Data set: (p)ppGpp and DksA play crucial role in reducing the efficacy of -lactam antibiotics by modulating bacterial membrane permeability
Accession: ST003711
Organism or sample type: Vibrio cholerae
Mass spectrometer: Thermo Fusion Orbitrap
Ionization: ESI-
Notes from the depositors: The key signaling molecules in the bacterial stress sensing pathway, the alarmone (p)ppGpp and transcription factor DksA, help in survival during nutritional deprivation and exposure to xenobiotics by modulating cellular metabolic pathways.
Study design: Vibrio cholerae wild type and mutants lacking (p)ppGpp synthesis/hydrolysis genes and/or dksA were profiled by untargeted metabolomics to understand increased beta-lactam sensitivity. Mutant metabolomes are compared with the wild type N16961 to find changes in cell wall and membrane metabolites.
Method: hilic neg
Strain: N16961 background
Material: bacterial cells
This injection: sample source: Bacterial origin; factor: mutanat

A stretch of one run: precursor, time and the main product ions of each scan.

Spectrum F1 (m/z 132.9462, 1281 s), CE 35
>40%:
59.0135
10-40%:
88.1179, 113.0484, 66.0445

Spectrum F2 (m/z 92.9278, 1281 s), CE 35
>40%:
59.0135, 65.0140, 65.9982, 64.0062, 64.9538

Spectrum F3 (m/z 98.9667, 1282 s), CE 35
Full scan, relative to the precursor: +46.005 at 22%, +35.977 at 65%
>40%:
60.9926
10-40%:
63.1597, 73.8666, 95.8076, 94.1009, 94.7099, 77.1163, 89.5551

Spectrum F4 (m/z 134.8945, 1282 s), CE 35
>40%:
134.8940, 59.0133, 99.9254
10-40%:
107.0497, 89.8792, 77.9934, 72.9367, 96.1084

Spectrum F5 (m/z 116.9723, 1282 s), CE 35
>40%:
59.0134, 99.9253
10-40%:
84.2895, 96.7710, 50.7639, 52.9476, 63.7156

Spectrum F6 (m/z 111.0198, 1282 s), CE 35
>40%:
111.0196, 87.5333, 77.1024, 52.4968, 60.5088

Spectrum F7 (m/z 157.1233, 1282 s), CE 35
>40%:
59.0135

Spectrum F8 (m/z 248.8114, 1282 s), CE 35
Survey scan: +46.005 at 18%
>40%:
110.8986, 108.9014
10-40%:
161.1177, 229.1310, 54.0441, 84.0164

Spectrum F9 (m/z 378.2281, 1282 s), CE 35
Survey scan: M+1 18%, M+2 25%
>40%:
108.9014, 92.9275, 59.0135, 58.0497
10-40%:
200.2343, 325.7711, 160.0222, 283.6908, 368.9441

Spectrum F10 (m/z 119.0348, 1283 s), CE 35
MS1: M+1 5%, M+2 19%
>40%:
59.0135

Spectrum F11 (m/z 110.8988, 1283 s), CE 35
>40%:
54.9236, 56.0767, 59.0242

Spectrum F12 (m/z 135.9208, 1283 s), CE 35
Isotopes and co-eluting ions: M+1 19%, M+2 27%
>40%:
61.9880
10-40%:
81.9390, 84.1022, 115.9267

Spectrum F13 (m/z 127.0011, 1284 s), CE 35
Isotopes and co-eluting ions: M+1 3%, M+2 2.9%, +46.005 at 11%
>40%:
59.0135
10-40%:
99.9063, 51.2288, 114.6018, 89.5553, 88.6878, 58.0258, 66.6995, 99.6083

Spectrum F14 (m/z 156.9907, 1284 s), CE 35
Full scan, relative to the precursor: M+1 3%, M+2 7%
>40%:
59.0135

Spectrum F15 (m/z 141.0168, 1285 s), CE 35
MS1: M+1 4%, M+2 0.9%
>40%:
59.0135
<10%:
78.9184

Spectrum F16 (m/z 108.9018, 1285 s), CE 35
>40%:
72.9737, 76.8129, 89.3259, 55.6283, 60.6304, 72.3612

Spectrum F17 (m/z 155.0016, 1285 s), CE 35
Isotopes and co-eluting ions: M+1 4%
>40%:
59.0135
<10%:
76.9695

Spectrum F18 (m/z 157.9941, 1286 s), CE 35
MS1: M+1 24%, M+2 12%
>40%:
59.0135
10-40%:
60.0169
<10%:
61.9879, 57.0887, 73.9017, 129.0329

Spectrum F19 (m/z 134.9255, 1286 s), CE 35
>40%:
99.9253, 59.0134, 52.0632, 117.9869

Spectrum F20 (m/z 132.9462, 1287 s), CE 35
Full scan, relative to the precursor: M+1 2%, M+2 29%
>40%:
59.0135
10-40%:
55.4866, 50.4821, 75.6426, 123.6337, 61.2338, 91.9035, 67.7840, 117.4864, 79.7657, 54.5660, 77.2404, 79.5665

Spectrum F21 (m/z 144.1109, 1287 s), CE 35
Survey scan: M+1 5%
>40%:
144.1104, 61.9878, 59.0134, 52.0290

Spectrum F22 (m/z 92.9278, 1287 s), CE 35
>40%:
65.0140, 59.0134, 60.7864, 60.4908, 79.1398
10-40%:
71.2255, 55.7843

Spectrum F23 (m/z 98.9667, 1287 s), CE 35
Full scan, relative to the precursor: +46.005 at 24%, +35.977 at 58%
>40%:
60.9926
10-40%:
62.5861, 67.9203, 51.6654, 74.0735, 63.5903, 69.4579

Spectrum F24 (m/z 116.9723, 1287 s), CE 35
>40%:
59.0133, 99.9252, 73.0288
10-40%:
57.9344, 61.9435

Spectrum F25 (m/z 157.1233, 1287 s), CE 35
>40%:
59.0135

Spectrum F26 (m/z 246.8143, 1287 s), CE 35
>40%:
108.9018, 110.8987, 175.0758
10-40%:
176.0835, 219.1748, 59.0134, 147.0809, 103.9202, 69.8999, 132.1467, 57.9448

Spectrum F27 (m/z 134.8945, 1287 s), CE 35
>40%:
134.8939, 99.9253
10-40%:
107.0498, 59.0133, 100.9220, 65.0140, 57.9451

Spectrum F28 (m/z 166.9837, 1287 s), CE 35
>40%:
148.9726, 120.9416, 118.3955, 51.2413, 63.2750, 50.5653, 155.4489, 60.6549, 83.5594, 68.1751, 53.3004

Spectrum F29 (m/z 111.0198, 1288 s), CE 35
>40%:
92.3585, 50.4832, 81.3433, 91.4706, 55.5148, 60.7193, 86.2393, 96.0254, 52.3658, 52.9324

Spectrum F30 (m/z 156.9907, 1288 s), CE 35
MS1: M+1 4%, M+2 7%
>40%:
59.0135

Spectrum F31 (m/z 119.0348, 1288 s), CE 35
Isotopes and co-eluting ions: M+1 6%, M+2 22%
>40%:
59.0135

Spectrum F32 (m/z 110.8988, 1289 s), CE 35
>40%:
76.4650, 95.2707, 65.0844, 104.3861, 52.6658, 61.5399, 108.6217, 58.0505

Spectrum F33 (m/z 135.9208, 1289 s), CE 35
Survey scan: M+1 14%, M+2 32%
>40%:
61.9880
10-40%:
68.7980, 58.6737, 52.0586, 58.6465, 89.7574, 53.2598

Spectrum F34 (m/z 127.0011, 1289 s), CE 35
>40%:
59.0135
10-40%:
121.1282, 93.9401, 96.9817, 57.9774

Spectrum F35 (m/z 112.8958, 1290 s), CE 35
>40%:
94.3232, 68.9953, 55.5966, 93.5059, 50.9908, 94.3098

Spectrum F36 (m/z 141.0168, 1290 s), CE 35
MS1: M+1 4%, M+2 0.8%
>40%:
59.0135

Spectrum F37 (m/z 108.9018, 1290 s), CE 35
>40%:
69.0660, 52.2103, 50.1943, 61.4162, 103.6622

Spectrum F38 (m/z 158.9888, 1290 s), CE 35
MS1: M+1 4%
>40%:
59.0135
<10%:
61.0176, 60.9926, 60.0168, 87.8997, 51.0164

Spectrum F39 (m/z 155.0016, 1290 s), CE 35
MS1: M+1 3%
>40%:
59.0135
<10%:
76.9695

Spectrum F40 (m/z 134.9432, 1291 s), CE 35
>40%:
59.0134, 99.9254, 58.9936, 107.0497, 90.9354, 102.8581, 56.0321, 68.9893

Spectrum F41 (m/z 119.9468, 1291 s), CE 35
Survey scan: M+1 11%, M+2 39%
>40%:
59.0135
<10%:
60.0168

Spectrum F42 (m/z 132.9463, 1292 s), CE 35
>40%:
59.0135
10-40%:
128.6591, 93.2374, 54.8158, 75.1102, 94.8303, 50.8374, 104.8651, 69.5640, 65.3299, 62.8097, 50.7272, 50.8667

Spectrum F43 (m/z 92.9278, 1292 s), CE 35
>40%:
59.0133, 65.0140, 51.9869, 51.5058, 64.8810, 50.4347

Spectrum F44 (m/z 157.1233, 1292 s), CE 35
>40%:
59.0135

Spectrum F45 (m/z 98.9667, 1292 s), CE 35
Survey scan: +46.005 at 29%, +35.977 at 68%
>40%:
60.9926
10-40%:
75.7588, 65.6506, 63.2542, 63.0682, 73.7822, 80.7765, 80.7434, 59.4839, 59.1641, 88.6469, 73.5856, 54.1036, 74.2988

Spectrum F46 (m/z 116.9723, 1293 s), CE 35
>40%:
59.0133
10-40%:
99.9252, 97.7009, 92.2893, 107.7960, 99.3904, 95.7089, 96.7139, 97.4706

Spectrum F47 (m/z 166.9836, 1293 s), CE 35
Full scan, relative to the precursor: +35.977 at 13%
>40%:
148.9726, 138.9518, 110.2930, 116.6980, 166.9841, 114.6798, 60.2484, 154.2351, 159.6566

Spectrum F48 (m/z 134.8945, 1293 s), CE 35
>40%:
134.8940, 59.0133
10-40%:
99.9254, 107.0498, 64.0362, 129.0912

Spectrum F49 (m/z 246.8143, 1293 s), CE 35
>40%:
108.9013, 175.0759, 110.8984, 176.0839
10-40%:
150.0114, 164.0345, 219.1749, 128.1706, 85.0145, 126.0379

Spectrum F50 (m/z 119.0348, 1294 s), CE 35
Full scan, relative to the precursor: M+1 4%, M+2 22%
>40%:
59.0135

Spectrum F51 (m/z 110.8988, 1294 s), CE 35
>40%:
90.5228, 92.8074, 61.3930, 53.1828, 52.2660, 69.9026, 57.2946, 54.1107

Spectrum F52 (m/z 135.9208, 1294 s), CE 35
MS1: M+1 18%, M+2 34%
>40%:
61.9880
10-40%:
107.0495, 63.0847, 99.1157, 129.1353

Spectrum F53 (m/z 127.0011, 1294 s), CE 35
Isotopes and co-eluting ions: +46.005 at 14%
>40%:
59.0135
10-40%:
115.9792, 61.7454, 64.1947

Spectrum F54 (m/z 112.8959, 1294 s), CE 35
>40%:
68.9952, 101.3312, 55.0696, 66.1888, 70.3927, 80.0456

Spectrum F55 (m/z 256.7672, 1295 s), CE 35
>40%:
59.0135, 108.9015
10-40%:
150.0048, 149.9984, 163.0924, 144.9616, 187.2355, 108.0807, 234.8770

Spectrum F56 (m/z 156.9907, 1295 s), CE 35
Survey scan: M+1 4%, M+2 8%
>40%:
59.0135

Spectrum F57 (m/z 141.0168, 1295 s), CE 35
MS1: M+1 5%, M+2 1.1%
>40%:
59.0135

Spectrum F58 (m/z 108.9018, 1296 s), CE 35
>40%:
66.1868, 60.3398, 92.7282, 53.7390, 76.4263, 73.2635, 51.9370, 105.0977, 55.3233

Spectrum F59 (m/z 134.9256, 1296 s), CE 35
>40%:
59.0134, 99.9252, 107.0498, 129.0582, 53.9083

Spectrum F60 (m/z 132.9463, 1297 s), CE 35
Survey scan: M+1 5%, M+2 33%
>40%:
59.0134
10-40%:
111.9984, 123.9840, 72.0028

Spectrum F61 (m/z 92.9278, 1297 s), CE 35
>40%:
59.0134, 57.9825, 65.0141, 76.3853, 72.1906, 63.4151, 74.6803, 55.3792

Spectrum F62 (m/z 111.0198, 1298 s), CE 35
>40%:
76.0951, 81.5440, 108.6599, 56.4512, 63.3428

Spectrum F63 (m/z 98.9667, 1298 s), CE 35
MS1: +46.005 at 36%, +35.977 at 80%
>40%:
60.9926
10-40%:
59.2460, 94.3670, 55.5345, 58.7784, 86.7024, 57.1546, 55.3799
